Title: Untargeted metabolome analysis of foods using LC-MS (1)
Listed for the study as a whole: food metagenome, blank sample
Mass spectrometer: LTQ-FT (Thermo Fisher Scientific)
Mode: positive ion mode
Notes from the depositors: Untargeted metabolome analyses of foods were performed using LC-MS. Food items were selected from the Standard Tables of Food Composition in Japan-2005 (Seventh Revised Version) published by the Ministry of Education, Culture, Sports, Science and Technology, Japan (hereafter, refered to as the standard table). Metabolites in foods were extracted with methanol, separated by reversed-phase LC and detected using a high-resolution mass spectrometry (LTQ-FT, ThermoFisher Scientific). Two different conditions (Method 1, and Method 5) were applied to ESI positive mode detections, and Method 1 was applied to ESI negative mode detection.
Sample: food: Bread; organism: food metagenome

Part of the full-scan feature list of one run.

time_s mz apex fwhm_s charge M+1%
5153 920.750 2.4e4 22 - -
5155 613.846 6.3e4 25 - -
5155 703.565 4.9e4 11 - -
5155 542.324 4.5e4 42 - -
5155 424.972 3.1e4 34 - -
5155 562.070 3.0e4 55 - -
5155 394.618 2.9e4 32 - -
5155 1381.092 2.9e4 22 - -
5155 1276.900 2.8e4 43 - -
5155 1125.867 2.7e4 48 - -
5155 674.480 2.6e4 55 - -
5155 480.489 2.3e4 55 - -
5155 460.387 2.3e4 33 - -
5156 1066.639 3.0e4 37 - -
5156 798.985 2.6e4 29 - -
5156 539.315 2.2e4 19 - -
5158 1039.725 9.5e4 39 1 57
5158 1197.850 8.8e4 59 - -
5158 480.310 3.8e4 11 - -
5159 1039.762 2.4e4 32 - -
5161 1209.906 4.4e4 54 - -
5161 613.825 3.4e4 12 - -
5161 502.330 3.1e4 17 - -
5161 1058.653 2.6e4 34 2 110
5161 1199.857 2.3e4 59 - -
5161 1067.641 2.3e4 39 - -
5163 690.553 4.5e4 8 - -
5164 1224.925 2.4e4 49 - -
5164 1307.889 2.4e4 46 - -
5164 520.299 2.3e4 48 - -
5166 552.455 2.6e4 20 - -
5167 1067.140 2.8e4 39 1 64
5167 424.967 2.4e4 47 - -
5169 690.579 3.3e4 16 - -
5171 999.649 5.7e4 24 1 52
5171 806.970 2.5e4 32 2 75
5172 480.310 9.3e4 25 1 24
5172 832.630 3.6e4 65 - -
5174 1222.918 9.3e4 54 1 70
5177 1208.903 5.6e4 58 - -
5179 613.833 2.9e4 10 - -
5181 1275.897 3.0e4 61 - -
5187 355.284 2.3e4 5 - -
5191 613.857 2.3e4 16 - -
5193 522.284 7.2e4 38 1 20
5205 517.326 2.3e4 23 - -
5207 1033.673 1.1e5 18 1 57
5207 548.381 7.7e4 22 1 30
5207 337.274 5.8e4 20 1 24
5207 263.237 3.0e4 25 1 20
5207 1033.651 2.8e4 14 - -
5209 1055.655 7.1e4 26 1 63
5209 587.392 4.3e4 25 - -
5209 679.392 3.2e4 16 1 46
5209 396.311 3.0e4 20 1 20
5209 555.294 2.5e4 18 1 28
5209 1015.662 2.3e4 18 1 67
5211 1038.619 4.2e4 28 - -
5211 1304.879 3.0e4 30 1 73
5214 539.320 8.6e4 30 1 28
5220 337.274 2.4e4 10 - -
5222 279.232 1.2e5 7 1 11
5222 199.169 3.3e4 7 1 18
5225 1044.641 2.5e4 24 1 49
5226 199.169 4.9e4 15 1 14
5226 199.168 2.9e4 7 1 25
5226 494.325 2.6e4 14 - -
5230 280.235 7.1e4 12 - -
5230 240.196 4.1e4 28 1 15
5230 691.568 2.9e4 71 - -
5231 575.467 4.8e4 7 - -
5233 199.169 5.1e4 13 - -
5233 690.603 2.2e4 12 - -
5236 542.323 2.3e4 6 1 33
5238 689.536 4.6e4 39 - -
5238 295.227 2.4e4 8 - -
5239 705.583 1.1e5 29 - -
5239 783.576 5.5e4 26 1 21
5239 613.853 3.3e4 21 - -
5239 279.224 2.5e4 13 - -
5239 839.565 2.5e4 32 - -
5239 700.491 2.3e4 24 - -
5241 704.524 1.2e5 15 1 38
5241 494.325 7.0e4 24 1 22
5241 598.485 4.5e4 22 - -
5241 692.525 3.8e4 34 1 54
5241 690.580 3.6e4 18 - -
5241 558.431 3.1e4 24 1 19
5241 753.605 2.9e4 11 1 44
5241 789.232 2.5e4 16 - -
5243 927.663 5.7e4 22 1 59
5243 730.540 5.1e4 31 1 43
5243 835.646 3.4e4 16 1 48
5243 279.228 3.3e4 22 - -
5243 613.863 3.0e4 11 - -
5244 744.556 1.1e5 46 1 49
5244 782.572 1.1e5 28 - -
5244 539.447 5.5e4 21 1 47
5244 762.531 4.4e4 49 1 43
5244 703.530 3.5e4 37 - -
5244 681.584 3.4e4 17 1 68
5244 295.227 2.5e4 13 1 23
5244 689.515 2.5e4 29 1 33
5246 789.550 1.1e5 47 1 24
5246 555.442 4.5e4 14 1 27
5246 786.531 4.0e4 44 1 53
5247 838.562 5.2e4 42 - -
5247 725.559 3.3e4 22 1 51
5247 557.431 2.8e4 21 - -
5247 728.561 2.7e4 42 1 57
5247 647.398 2.2e4 27 1 54
5249 732.556 3.3e4 42 - -
5251 504.307 2.3e4 14 - -
5256 916.556 3.3e4 10 1 36
5257 782.573 5.4e4 21 - -
5257 558.297 2.7e4 13 - -
5259 480.309 3.7e4 6 - -
5265 832.629 5.2e4 13 1 36
5265 523.348 3.6e4 8 - -
5270 104.070 5.2e4 8 - -
5270 502.218 3.1e4 18 - -
5272 522.356 3.5e4 10 - -
5272 460.369 3.5e4 19 - -
5273 1198.851 4.3e4 56 1 52
5275 207.943 5.0e4 10 - -
5275 208.144 3.0e4 6 - -
5275 1001.608 2.3e4 23 - -
5275 613.805 2.3e4 7 - -
5276 1209.905 5.1e4 28 - -
5276 690.541 5.1e4 16 - -
5276 806.969 3.4e4 40 - -
5278 789.195 9.0e4 19 - -
5278 552.443 7.7e4 14 - -
5278 424.957 6.6e4 43 - -
5278 539.315 3.7e4 29 2 56
5278 368.299 3.3e4 25 - -
5278 482.315 2.8e4 13 - -
5278 1068.641 2.4e4 23 - -
5278 522.320 2.3e4 13 - -
5279 552.453 8.7e4 14 - -
5279 520.301 7.2e4 13 - -
5279 542.324 6.6e4 15 - -
5279 798.985 3.0e4 12 2 94
5279 520.400 2.5e4 17 - -
5281 1040.784 6.8e4 12 - -
5281 502.234 5.5e4 23 - -
5281 460.381 4.9e4 14 - -
5281 520.416 2.5e4 14 - -
5282 1039.531 8.8e4 11 - -
5282 1003.670 5.5e4 31 - -
5284 789.218 1.0e5 12 - -
5284 613.850 1.0e5 9 - -
5284 789.230 6.7e4 10 - -
5284 424.975 6.3e4 9 - -
5284 502.242 5.0e4 10 - -
5284 1041.127 3.3e4 7 - -
5284 539.591 3.1e4 10 - -
5284 1041.545 2.8e4 49 - -
5285 207.943 1.2e5 12 - -
5285 1039.500 8.4e4 54 - -
5285 481.313 6.1e4 29 - -
5285 1062.666 3.1e4 60 - -
5285 807.471 2.6e4 25 - -
5285 520.469 2.2e4 21 - -
5287 613.810 1.1e5 9 - -
5287 460.363 4.7e4 12 - -
5287 745.538 3.4e4 51 - -
5287 1049.282 3.2e4 7 - -
5287 520.417 2.9e4 32 - -
5287 1038.986 2.8e4 12 1 86
5287 1041.792 2.8e4 16 - -
5287 520.243 2.6e4 41 - -
5287 1039.104 2.6e4 46 - -
5288 104.070 9.9e4 18 - -
5288 1348.911 6.3e4 54 - -
5288 516.848 4.0e4 41 - -
5288 521.215 3.8e4 51 - -
5288 1223.868 3.8e4 51 - -
5288 1039.221 3.3e4 37 - -
5288 1042.737 3.2e4 18 - -
5288 520.245 2.9e4 66 - -
5290 424.962 1.0e5 29 - -
5290 520.301 9.8e4 45 - -
5290 394.608 9.5e4 17 - -
5290 460.377 8.0e4 20 - -
5290 1067.140 6.3e4 21 - -
5290 517.964 5.8e4 60 - -
5290 1049.261 4.5e4 18 - -
5290 448.538 4.3e4 60 - -
5290 522.320 4.1e4 15 - -
5290 1040.879 3.8e4 51 1 62
5290 1039.195 3.3e4 57 - -
5290 1040.048 2.8e4 25 1 97
5290 1041.258 2.3e4 12 2 179
5290 134.900 2.3e4 29 - -
5291 552.461 9.6e4 12 - -
5291 424.971 7.8e4 19 - -
5291 394.618 7.6e4 29 - -
5291 966.115 6.2e4 63 - -
5291 1039.847 5.6e4 58 - -
